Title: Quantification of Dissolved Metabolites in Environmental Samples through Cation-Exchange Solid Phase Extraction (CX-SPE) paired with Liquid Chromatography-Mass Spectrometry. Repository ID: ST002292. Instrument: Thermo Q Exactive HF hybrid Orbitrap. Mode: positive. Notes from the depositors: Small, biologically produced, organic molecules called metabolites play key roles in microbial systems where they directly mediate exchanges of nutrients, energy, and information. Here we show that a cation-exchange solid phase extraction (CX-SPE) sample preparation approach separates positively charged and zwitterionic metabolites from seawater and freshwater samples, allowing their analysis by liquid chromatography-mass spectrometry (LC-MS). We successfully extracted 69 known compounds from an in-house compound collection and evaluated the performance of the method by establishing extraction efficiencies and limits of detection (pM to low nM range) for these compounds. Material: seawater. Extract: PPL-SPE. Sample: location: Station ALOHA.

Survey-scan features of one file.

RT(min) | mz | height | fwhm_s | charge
0.05 | 105.070 | 1.2e5 | 6 | -
0.05 | 107.086 | 1.1e5 | 5 | -
0.05 | 159.138 | 8.7e4 | 5 | -
0.05 | 123.044 | 8.6e4 | 5 | -
0.05 | 135.117 | 6.2e4 | 6 | -
0.06 | 136.022 | 1.2e5 | 12 | -
0.06 | 119.086 | 1.2e5 | 5 | -
0.06 | 125.024 | 1.2e5 | 5 | -
0.06 | 95.086 | 1.1e5 | 6 | -
0.06 | 121.065 | 1.1e5 | 5 | -
0.06 | 186.022 | 9.8e4 | 6 | -
0.06 | 298.081 | 8.9e4 | 5 | -
0.06 | 109.101 | 8.5e4 | 7 | -
0.06 | 97.102 | 7.3e4 | 5 | -
0.06 | 117.091 | 6.1e4 | 5 | -
0.06 | 153.127 | 5.1e4 | 5 | -
0.06 | 143.107 | 5.1e4 | 5 | -
0.06 | 139.112 | 4.9e4 | 5 | -
0.06 | 67.055 | 4.9e4 | 5 | -
0.06 | 121.032 | 4.3e4 | 4 | -
0.06 | 125.096 | 4.3e4 | 5 | -
0.06 | 71.086 | 3.5e4 | 4 | -
0.06 | 129.128 | 3.3e4 | 5 | -
0.06 | 151.112 | 3.0e4 | 5 | -
0.06 | 137.060 | 2.9e4 | 6 | -
0.06 | 133.064 | 2.9e4 | 4 | -
0.06 | 137.132 | 2.8e4 | 5 | -
0.06 | 143.143 | 2.5e4 | 5 | -
0.06 | 141.127 | 2.3e4 | 4 | -
0.06 | 141.091 | 2.2e4 | 4 | -
0.06 | 135.044 | 2.1e4 | 5 | -
0.08 | 128.107 | 1.1e5 | 4 | -
0.09 | 94.041 | 9.5e4 | 4 | -
0.09 | 122.060 | 6.8e4 | 17 | -
0.09 | 159.027 | 5.8e4 | 6 | -
0.09 | 172.153 | 2.4e4 | 7 | -
0.11 | 75.995 | 6.7e4 | 21 | -
0.11 | 227.670 | 3.4e4 | 8 | -
0.15 | 396.395 | 1.5e5 | 8 | 1
0.15 | 339.264 | 1.1e5 | 4 | -
